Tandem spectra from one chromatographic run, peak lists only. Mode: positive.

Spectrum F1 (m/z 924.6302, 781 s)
184.0757 ... 0.30; 277.2226 ... 0.15; 469.3472 ... 0.21; 487.2907 ... 0.15; 493.3223 ... 0.16; 532.3049 ... 0.86; 533.3072 ... 0.15; 550.3058 ... 0.19; 907.5722 ... 0.16; 922.0175 ... 1.00; 922.5779 ... 0.22; 922.9971 ... 0.20

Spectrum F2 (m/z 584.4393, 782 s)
133.1027 ... 0.06; 135.0832 ... 0.06; 143.0831 ... 0.06; 147.0807 ... 0.08; 157.1049 ... 0.08; 175.1483 ... 0.07; 221.1562 ... 0.07; 247.1677 ... 0.08; 265.1676 ... 0.07; 286.1394 ... 0.08; 299.1386 ... 1.00; 300.1396 ... 0.22; 475.9960 ... 0.06; 558.0177 ... 0.33

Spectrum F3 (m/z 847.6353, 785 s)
81.0708 ... 0.86; 104.1046 ... 0.82; 162.9131 ... 0.88; 203.1839 ... 0.85; 226.0866 ... 0.80; 462.3590 ... 0.73; 463.2979 ... 1.00

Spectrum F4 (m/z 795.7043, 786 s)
115.0602 ... 0.03; 142.0876 ... 0.04; 184.0745 ... 0.48; 185.0701 ... 0.04; 230.1633 ... 0.03; 337.2713 ... 0.03; 362.3021 ... 0.18; 363.3094 ... 0.07; 409.2610 ... 0.05; 409.3286 ... 1.00; 410.3344 ... 0.32; 412.3304 ... 0.03; 538.5035 ... 0.03; 616.4917 ... 0.03

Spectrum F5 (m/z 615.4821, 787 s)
95.0858 ... 0.09; 181.1232 ... 0.10; 251.1277 ... 0.08; 317.2033 ... 0.15; 318.2091 ... 0.06; 319.2234 ... 0.07; 335.2182 ... 1.00; 336.2262 ... 0.28; 337.2405 ... 0.11; 339.2511 ... 0.06; 431.2755 ... 0.07; 597.4511 ... 0.05; 613.3495 ... 0.06; 613.4327 ... 0.06

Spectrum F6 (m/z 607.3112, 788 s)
175.1096 ... 0.20; 209.1169 ... 0.18; 246.2270 ... 0.15; 277.2200 ... 0.17; 341.2381 ... 0.18; 447.2177 ... 0.18; 449.2202 ... 0.17; 461.2324 ... 0.48; 547.2661 ... 1.00; 548.2750 ... 0.78; 549.2894 ... 0.27; 575.2595 ... 0.24; 576.2726 ... 0.15; 578.2443 ... 0.14

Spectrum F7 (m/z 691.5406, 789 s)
154.0577 ... 0.08; 177.1550 ... 0.07; 339.2958 ... 0.08; 353.2246 ... 0.41; 355.2671 ... 0.38; 356.2697 ... 0.13; 359.2466 ... 0.19; 395.2541 ... 0.15; 409.2537 ... 1.00; 410.2565 ... 0.24; 688.6445 ... 0.08; 689.3396 ... 0.08; 689.4236 ... 0.15; 689.4869 ... 0.43

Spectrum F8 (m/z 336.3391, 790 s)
97.1023 ... 0.32; 98.0618 ... 1.00; 140.1088 ... 0.73; 154.1236 ... 0.38; 168.1417 ... 0.15; 173.1181 ... 0.14; 182.1584 ... 0.25; 184.1691 ... 0.18; 210.1678 ... 0.17; 210.1841 ... 0.20; 238.2120 ... 0.16; 266.2574 ... 0.21

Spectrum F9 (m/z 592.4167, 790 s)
104.1095 ... 0.06; 150.0694 ... 0.27; 151.0757 ... 0.67; 152.0832 ... 0.08; 175.0785 ... 0.06; 184.0727 ... 0.05; 191.1113 ... 0.22; 217.0895 ... 0.08; 311.2146 ... 0.06; 316.2016 ... 0.05; 416.3631 ... 1.00; 417.3702 ... 0.29; 418.3722 ... 0.06; 589.4414 ... 0.06

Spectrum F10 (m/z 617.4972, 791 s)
199.0220 ... 0.19; 269.9374 ... 0.20; 289.9424 ... 0.18; 335.2216 ... 0.56; 337.2348 ... 0.35; 393.9693 ... 0.32; 413.9781 ... 0.16; 415.9710 ... 0.25; 455.9931 ... 0.33; 475.9962 ... 0.28; 477.9919 ... 0.50; 540.0054 ... 1.00; 558.0115 ... 0.55; 615.4584 ... 0.63

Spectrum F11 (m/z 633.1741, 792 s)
121.1030 ... 0.30; 167.0594 ... 0.29; 223.0660 ... 0.43; 224.0703 ... 0.35; 225.0680 ... 0.31; 285.0150 ... 0.25; 286.0057 ... 0.32; 287.0125 ... 0.27; 299.0569 ... 0.50; 300.0649 ... 0.25; 301.0558 ... 1.00; 356.0702 ... 0.83; 357.0699 ... 0.69; 361.0240 ... 0.27

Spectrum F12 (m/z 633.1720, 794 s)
223.0633 ... 0.83; 224.0644 ... 0.30; 225.0440 ... 0.80; 227.0379 ... 0.44; 285.0085 ... 0.35; 286.0164 ... 0.44; 287.0044 ... 0.40; 299.0613 ... 0.72; 300.0634 ... 0.58; 301.0603 ... 0.37; 355.0699 ... 0.55; 356.0749 ... 0.44; 357.0688 ... 1.00; 358.0709 ... 0.36

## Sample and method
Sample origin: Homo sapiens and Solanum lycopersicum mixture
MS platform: maXis
Serum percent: 50
Material: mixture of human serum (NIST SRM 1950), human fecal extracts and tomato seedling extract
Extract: 70/30 methanol/water, SPE Oasis HLB
Dataset: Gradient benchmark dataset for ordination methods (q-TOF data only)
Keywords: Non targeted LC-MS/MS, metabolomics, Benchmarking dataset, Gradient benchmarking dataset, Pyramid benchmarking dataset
